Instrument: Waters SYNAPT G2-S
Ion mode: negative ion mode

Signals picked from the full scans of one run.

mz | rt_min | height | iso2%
724.858 | 10.47 | 2.4e2 | -
118.932 | 10.47 | 2.2e2 | -
267.952 | 10.47 | 2.1e2 | -
637.801 | 10.47 | 1.7e2 | -
145.923 | 10.52 | 1.1e3 | -
280.896 | 10.52 | 5.9e2 | -
642.747 | 10.52 | 4.2e2 | -
338.855 | 10.52 | 2.8e2 | -
656.873 | 10.52 | 2.8e2 | -
195.905 | 10.52 | 1.9e2 | -
417.870 | 10.52 | 1.4e2 | -
616.733 | 10.52 | 1.3e2 | -
202.856 | 10.58 | 4.7e2 | -
516.803 | 10.58 | 4.5e2 | -
296.868 | 10.58 | 3.7e2 | -
292.983 | 10.58 | 2.4e2 | -
360.841 | 10.58 | 1.8e2 | -
337.201 | 10.66 | 1.4e3 | -
406.844 | 10.66 | 4.3e2 | -
324.887 | 10.66 | 3.0e2 | -
774.776 | 10.66 | 2.8e2 | -
476.829 | 10.66 | 2.4e2 | -
622.837 | 10.66 | 2.1e2 | -
594.736 | 10.72 | 2.6e2 | -
433.054 | 10.72 | 2.6e2 | -
295.156 | 10.72 | 2.4e2 | -
333.131 | 10.80 | 1.7e3 | -
652.767 | 10.80 | 4.6e2 | -
364.855 | 10.80 | 3.8e2 | -
469.104 | 10.80 | 2.4e2 | -
584.786 | 10.85 | 6.5e2 | -
782.725 | 10.85 | 2.6e2 | -
668.764 | 10.85 | 2.3e2 | -
168.988 | 10.85 | 2.2e2 | -
836.675 | 10.85 | 2.2e2 | -
341.199 | 10.85 | 1.6e2 | -
334.916 | 10.93 | 3.3e2 | -
392.874 | 10.93 | 2.8e2 | -
841.764 | 10.93 | 2.0e2 | -
742.829 | 10.93 | 1.8e2 | -
365.134 | 10.99 | 9.1e2 | -
183.012 | 10.99 | 4.3e2 | -
266.879 | 10.99 | 2.9e2 | -
714.745 | 10.99 | 2.5e2 | -
848.750 | 10.99 | 2.1e2 | -
448.808 | 10.99 | 2.0e2 | -
353.195 | 10.99 | 2.0e2 | -
266.933 | 10.99 | 2.0e2 | -
192.970 | 10.99 | 1.9e2 | -
618.745 | 10.99 | 1.6e2 | -
458.774 | 10.99 | 1.5e2 | -
636.800 | 11.05 | 1.1e3 | -
228.902 | 11.05 | 2.5e2 | -
691.522 | 11.05 | 2.2e2 | -
837.669 | 11.05 | 2.1e2 | -
815.761 | 11.05 | 1.6e2 | -
788.734 | 11.13 | 3.9e2 | -
728.704 | 11.13 | 3.2e2 | -
702.702 | 11.13 | 2.1e2 | -
422.817 | 11.13 | 2.0e2 | -
648.881 | 11.13 | 1.7e2 | -
166.955 | 11.13 | 1.5e2 | -
277.064 | 11.13 | 1.3e2 | -
202.880 | 11.18 | 2.8e2 | -
814.688 | 11.18 | 1.6e2 | -
796.699 | 11.26 | 2.8e2 | -
334.912 | 11.26 | 2.4e2 | -
145.931 | 11.26 | 2.0e2 | -
794.678 | 11.26 | 1.8e2 | -
586.784 | 11.26 | 1.7e2 | -
813.700 | 11.26 | 1.4e2 | -
600.758 | 11.32 | 4.1e2 | -
392.871 | 11.32 | 3.4e2 | -
780.717 | 11.32 | 2.7e2 | -
183.014 | 11.32 | 2.2e2 | -
738.750 | 11.32 | 2.1e2 | -
365.232 | 11.32 | 2.0e2 | -
664.810 | 11.32 | 1.2e2 | -
554.845 | 11.40 | 3.9e2 | -
668.741 | 11.40 | 3.7e2 | -
442.801 | 11.40 | 3.0e2 | -
789.762 | 11.40 | 2.6e2 | -
596.826 | 11.40 | 2.6e2 | -
290.855 | 11.40 | 2.4e2 | -
758.803 | 11.40 | 2.2e2 | -
377.269 | 11.40 | 1.9e2 | -
720.761 | 11.46 | 7.5e2 | -
764.741 | 11.46 | 3.3e2 | -
644.743 | 11.46 | 2.4e2 | -
239.065 | 11.46 | 2.3e2 | -
562.797 | 11.46 | 2.3e2 | -
233.971 | 11.51 | 3.3e2 | -
250.962 | 11.51 | 2.9e2 | -
294.178 | 11.51 | 2.5e2 | -
220.953 | 11.51 | 2.3e2 | -
444.881 | 11.51 | 2.1e2 | -
814.659 | 11.51 | 1.9e2 | -
512.913 | 11.51 | 1.9e2 | -
313.833 | 11.51 | 1.6e2 | -
542.813 | 11.59 | 5.1e2 | -
138.019 | 11.59 | 4.0e2 | -
798.699 | 11.59 | 2.5e2 | -
606.859 | 11.59 | 2.4e2 | -
822.721 | 11.59 | 1.4e2 | -
516.797 | 11.65 | 3.8e2 | -
558.784 | 11.65 | 3.5e2 | -
490.804 | 11.65 | 2.7e2 | -
338.856 | 11.65 | 2.1e2 | -
752.724 | 11.65 | 2.0e2 | -
779.722 | 11.65 | 1.8e2 | -
762.655 | 11.65 | 1.7e2 | -
238.835 | 11.73 | 3.4e2 | -
408.845 | 11.73 | 2.2e2 | -
356.156 | 11.73 | 2.1e2 | -
768.690 | 11.73 | 2.0e2 | -
112.051 | 11.73 | 1.3e2 | -
104.954 | 11.79 | 5.3e2 | -
340.859 | 11.79 | 1.6e2 | -
308.916 | 11.87 | 3.8e2 | -
686.726 | 11.87 | 2.7e2 | -
830.716 | 11.87 | 2.4e2 | -
674.841 | 11.87 | 2.2e2 | -
185.006 | 11.87 | 2.2e2 | -
628.783 | 11.87 | 1.9e2 | -
206.987 | 11.87 | 1.7e2 | -
167.033 | 11.87 | 1.6e2 | -
794.760 | 11.87 | 1.5e2 | -
385.933 | 11.92 | 4.0e2 | -
670.754 | 11.92 | 2.9e2 | -
574.763 | 11.92 | 2.8e2 | -
656.876 | 11.92 | 2.7e2 | -
584.801 | 11.92 | 2.4e2 | -
594.834 | 11.98 | 4.8e2 | -
706.794 | 11.98 | 3.2e2 | -
805.727 | 11.98 | 2.3e2 | -
646.844 | 11.98 | 2.3e2 | -
453.920 | 11.98 | 2.1e2 | -
786.741 | 11.98 | 1.9e2 | -
788.747 | 12.06 | 9.4e2 | -
814.758 | 12.06 | 5.5e2 | -
338.862 | 12.06 | 4.4e2 | -
832.734 | 12.06 | 3.5e2 | -
250.143 | 12.06 | 2.5e2 | -
570.813 | 12.06 | 2.4e2 | -
337.203 | 12.06 | 1.9e2 | -
516.806 | 12.12 | 7.1e2 | -
644.748 | 12.12 | 4.6e2 | -
600.769 | 12.12 | 4.2e2 | -
820.687 | 12.12 | 4.2e2 | -
668.761 | 12.12 | 3.6e2 | -
814.670 | 12.12 | 2.9e2 | -
134.060 | 12.12 | 2.7e2 | -
137.891 | 12.12 | 2.7e2 | -
596.829 | 12.12 | 2.3e2 | -
485.862 | 12.12 | 2.3e2 | -
353.196 | 12.12 | 2.2e2 | -
754.703 | 12.12 | 2.0e2 | -
737.750 | 12.12 | 2.0e2 | -
673.850 | 12.12 | 1.8e2 | -
826.673 | 12.12 | 1.3e2 | -
364.860 | 12.20 | 4.2e2 | -
182.922 | 12.20 | 2.9e2 | -
758.812 | 12.20 | 2.8e2 | -
318.949 | 12.20 | 2.2e2 | -
349.907 | 12.20 | 2.0e2 | -
584.793 | 12.26 | 9.9e2 | -
292.983 | 12.26 | 4.7e2 | -
490.807 | 12.26 | 3.2e2 | -
277.063 | 12.26 | 2.9e2 | -
586.797 | 12.26 | 2.6e2 | -
246.036 | 12.26 | 2.4e2 | -
653.780 | 12.26 | 2.3e2 | -
576.763 | 12.26 | 2.1e2 | -
266.878 | 12.26 | 2.0e2 | -
225.051 | 12.26 | 1.9e2 | -
806.767 | 12.26 | 1.8e2 | -
145.050 | 12.26 | 1.4e2 | -
432.845 | 12.33 | 1.0e3 | -
181.975 | 12.33 | 3.5e2 | -
621.838 | 12.33 | 3.1e2 | -
836.683 | 12.33 | 2.9e2 | -
844.759 | 12.33 | 1.7e2 | -
311.196 | 12.33 | 1.7e2 | -
562.797 | 12.39 | 3.0e2 | -
588.893 | 12.39 | 2.9e2 | -
197.990 | 12.39 | 2.1e2 | -
810.675 | 12.39 | 2.0e2 | -
714.738 | 12.39 | 1.4e2 | -
610.807 | 12.45 | 7.4e2 | -
763.557 | 12.45 | 3.4e2 | -
757.807 | 12.45 | 2.2e2 | -
172.990 | 12.45 | 2.0e2 | -
746.684 | 12.45 | 1.8e2 | -
706.796 | 12.53 | 4.3e2 | -
492.803 | 12.53 | 3.2e2 | -
848.711 | 12.53 | 3.2e2 | -
796.691 | 12.53 | 2.9e2 | -
197.962 | 12.53 | 2.9e2 | -
381.226 | 12.59 | 1.2e3 | -
626.772 | 12.59 | 5.6e2 | -
754.713 | 12.59 | 3.0e2 | -
616.750 | 12.59 | 3.0e2 | -
710.747 | 12.59 | 2.8e2 | -
296.886 | 12.59 | 2.7e2 | -
195.063 | 12.59 | 2.3e2 | -
129.928 | 12.59 | 2.1e2 | -
501.846 | 12.59 | 2.0e2 | -
800.703 | 12.59 | 1.9e2 | -
812.681 | 12.59 | 1.8e2 | -
774.776 | 12.66 | 7.8e2 | -
810.754 | 12.66 | 2.9e2 | -
448.815 | 12.66 | 2.2e2 | -
356.154 | 12.66 | 2.1e2 | -
184.916 | 12.66 | 2.0e2 | -
840.681 | 12.66 | 1.9e2 | -
137.034 | 12.66 | 1.9e2 | -
491.349 | 12.72 | 4.4e2 | -
364.864 | 12.80 | 5.8e2 | -
209.080 | 12.80 | 4.9e2 | -
389.156 | 12.80 | 4.4e2 | -
721.777 | 12.80 | 3.9e2 | -
196.023 | 12.80 | 3.4e2 | -
822.709 | 12.80 | 3.1e2 | -
224.997 | 12.80 | 2.9e2 | -
691.525 | 12.80 | 2.2e2 | -
151.013 | 12.80 | 1.8e2 | -
167.032 | 12.80 | 1.7e2 | -
690.828 | 12.80 | 1.6e2 | -
322.889 | 12.86 | 8.8e2 | -
846.711 | 12.86 | 6.3e2 | -
710.733 | 12.86 | 5.2e2 | -
334.913 | 12.86 | 2.3e2 | -
585.808 | 12.86 | 2.3e2 | -
349.007 | 12.86 | 2.1e2 | -
485.879 | 12.86 | 2.0e2 | -
702.706 | 12.86 | 2.0e2 | -
121.030 | 12.92 | 5.2e2 | -
516.816 | 12.92 | 4.1e2 | -
602.773 | 12.92 | 1.7e2 | -
432.842 | 13.00 | 7.3e2 | -
254.903 | 13.00 | 5.3e2 | -
726.709 | 13.00 | 4.0e2 | -
170.945 | 13.00 | 4.0e2 | -
560.788 | 13.00 | 3.8e2 | -
434.848 | 13.00 | 2.2e2 | -
213.037 | 13.00 | 2.0e2 | -
340.859 | 13.00 | 2.0e2 | -
642.750 | 13.05 | 5.2e2 | -
485.865 | 13.05 | 4.9e2 | -
209.078 | 13.05 | 4.8e2 | -
307.192 | 13.05 | 4.3e2 | -
340.999 | 13.05 | 2.1e2 | -
136.891 | 13.13 | 2.1e3 | -
200.858 | 13.13 | 1.2e3 | -
135.894 | 13.13 | 9.4e2 | -
333.921 | 13.13 | 4.3e2 | -
810.741 | 13.13 | 4.2e2 | -
337.200 | 13.13 | 2.7e2 | -
369.122 | 13.13 | 2.5e2 | -
279.160 | 13.19 | 2.0e3 | -
325.180 | 13.19 | 1.5e3 | -
293.176 | 13.19 | 1.4e3 | -
129.975 | 13.19 | 1.2e3 | -
280.904 | 13.19 | 7.5e2 | -
395.124 | 13.19 | 5.9e2 | -
406.847 | 13.19 | 5.8e2 | -
125.928 | 13.19 | 5.5e2 | -
752.713 | 13.19 | 5.1e2 | -
350.889 | 13.19 | 4.0e2 | -
418.877 | 13.19 | 3.8e2 | -
237.943 | 13.19 | 3.8e2 | -
754.722 | 13.19 | 3.7e2 | -
265.948 | 13.19 | 3.6e2 | -
531.092 | 13.19 | 3.6e2 | -
417.892 | 13.19 | 3.5e2 | -
652.777 | 13.27 | 2.1e3 | -
500.834 | 13.27 | 1.8e3 | -
804.722 | 13.27 | 1.8e3 | -
736.739 | 13.27 | 1.5e3 | -
584.788 | 13.27 | 1.3e3 | -
694.762 | 13.27 | 1.3e3 | -
196.945 | 13.27 | 1.1e3 | -
820.696 | 13.27 | 1.1e3 | -
183.010 | 13.27 | 1.1e3 | -
722.765 | 13.27 | 1.1e3 | -
848.705 | 13.27 | 8.6e2 | -
626.777 | 13.27 | 7.8e2 | -
558.790 | 13.27 | 7.5e2 | -
474.833 | 13.27 | 7.3e2 | -
544.814 | 13.27 | 6.9e2 | -
780.719 | 13.27 | 6.7e2 | -
583.104 | 13.27 | 6.7e2 | -
570.819 | 13.27 | 6.5e2 | -
794.698 | 13.27 | 6.1e2 | -
599.080 | 13.27 | 5.7e2 | -
328.805 | 13.27 | 5.6e2 | -
447.135 | 13.27 | 5.3e2 | -
128.959 | 13.27 | 5.0e2 | -
349.905 | 13.27 | 4.5e2 | -
377.155 | 13.27 | 4.4e2 | -
835.744 | 13.27 | 4.2e2 | -
712.728 | 13.27 | 3.7e2 | -
822.742 | 13.27 | 3.3e2 | -
586.789 | 13.27 | 3.0e2 | -
408.847 | 13.27 | 2.5e2 | -
526.845 | 13.33 | 1.8e3 | -
746.773 | 13.33 | 1.8e3 | -
814.757 | 13.33 | 1.6e3 | 63
102.957 | 13.33 | 1.6e3 | -
610.802 | 13.33 | 1.5e3 | -
762.746 | 13.33 | 1.5e3 | -
542.816 | 13.33 | 1.2e3 | -
662.816 | 13.33 | 1.2e3 | -
458.860 | 13.33 | 1.1e3 | -
321.206 | 13.33 | 1.0e3 | -
390.875 | 13.33 | 9.9e2 | -
334.916 | 13.33 | 8.9e2 | -
486.861 | 13.33 | 8.5e2 | -
825.790 | 13.33 | 8.4e2 | -
696.759 | 13.33 | 7.8e2 | -
764.747 | 13.33 | 7.7e2 | -
596.828 | 13.33 | 7.6e2 | -
680.787 | 13.33 | 7.5e2 | -
848.751 | 13.33 | 7.4e2 | -
515.121 | 13.33 | 6.8e2 | -
460.856 | 13.33 | 6.2e2 | -
612.802 | 13.33 | 6.2e2 | -
689.820 | 13.33 | 5.5e2 | -
324.886 | 13.33 | 4.7e2 | -
833.731 | 13.33 | 3.1e2 | -
197.961 | 13.33 | 2.8e2 | -
683.036 | 13.33 | 2.4e2 | -
274.882 | 13.39 | 1.2e3 | -
342.866 | 13.39 | 6.5e2 | -
206.896 | 13.39 | 6.0e2 | -
231.930 | 13.47 | 1.7e3 | -
134.865 | 13.47 | 1.3e3 | -
132.867 | 13.47 | 1.3e3 | -
157.931 | 13.47 | 1.0e3 | -
192.927 | 13.47 | 7.7e2 | -
136.863 | 13.47 | 5.5e2 | -
328.900 | 13.47 | 5.5e2 | -
224.060 | 13.53 | 2.2e3 | -
268.866 | 13.53 | 1.1e3 | -
114.934 | 13.53 | 1.1e3 | -
118.927 | 13.53 | 7.6e2 | -
225.068 | 13.53 | 7.1e2 | -
129.936 | 13.53 | 5.4e2 | -
191.018 | 13.53 | 1.9e2 | -
168.988 | 13.61 | 1.3e3 | -
194.904 | 13.61 | 1.1e3 | -
245.065 | 13.61 | 1.0e3 | -
261.848 | 13.61 | 1.0e3 | -
279.611 | 13.61 | 9.6e2 | -
149.994 | 13.61 | 8.5e2 | -
184.875 | 13.61 | 8.4e2 | -
232.058 | 13.61 | 8.3e2 | -
173.871 | 13.61 | 7.3e2 | -
416.840 | 13.61 | 3.8e2 | -
102.972 | 13.61 | 3.1e2 | -
114.989 | 13.61 | 2.5e2 | -
146.937 | 13.66 | 1.5e3 | -
246.073 | 13.66 | 1.4e3 | -
217.860 | 13.66 | 3.9e2 | -
351.159 | 13.66 | 3.8e2 | -
247.891 | 13.66 | 3.7e2 | -
401.798 | 13.66 | 3.6e2 | -
471.104 | 13.66 | 2.6e2 | -
263.863 | 13.74 | 9.3e2 | -
294.827 | 13.74 | 9.0e2 | -
166.910 | 13.74 | 7.4e2 | -
191.935 | 13.74 | 5.6e2 | -
394.887 | 13.74 | 4.7e2 | -
379.816 | 13.74 | 4.3e2 | -
342.822 | 13.74 | 4.3e2 | -
137.899 | 13.74 | 4.2e2 | -
410.808 | 13.74 | 4.0e2 | -
576.748 | 13.74 | 3.8e2 | -
537.758 | 13.74 | 3.7e2 | -
162.933 | 13.74 | 3.6e2 | -
309.854 | 13.74 | 3.6e2 | -
443.824 | 13.74 | 3.6e2 | -
592.718 | 13.74 | 3.0e2 | -
215.865 | 13.74 | 2.4e2 | -
457.780 | 13.74 | 1.9e2 | -
268.846 | 13.74 | 1.4e2 | -
262.856 | 13.80 | 2.3e3 | -
190.927 | 13.80 | 1.5e3 | -
167.918 | 13.80 | 1.4e3 | -
307.852 | 13.80 | 1.2e3 | -
149.907 | 13.80 | 1.0e3 | -
135.902 | 13.80 | 1.0e3 | -
350.853 | 13.80 | 8.5e2 | -
323.851 | 13.80 | 8.1e2 | -
163.940 | 13.80 | 8.0e2 | -
240.909 | 13.80 | 7.9e2 | -
395.776 | 13.80 | 7.4e2 | -
225.896 | 13.80 | 7.3e2 | -
482.804 | 13.80 | 6.4e2 | -
185.883 | 13.80 | 6.1e2 | -
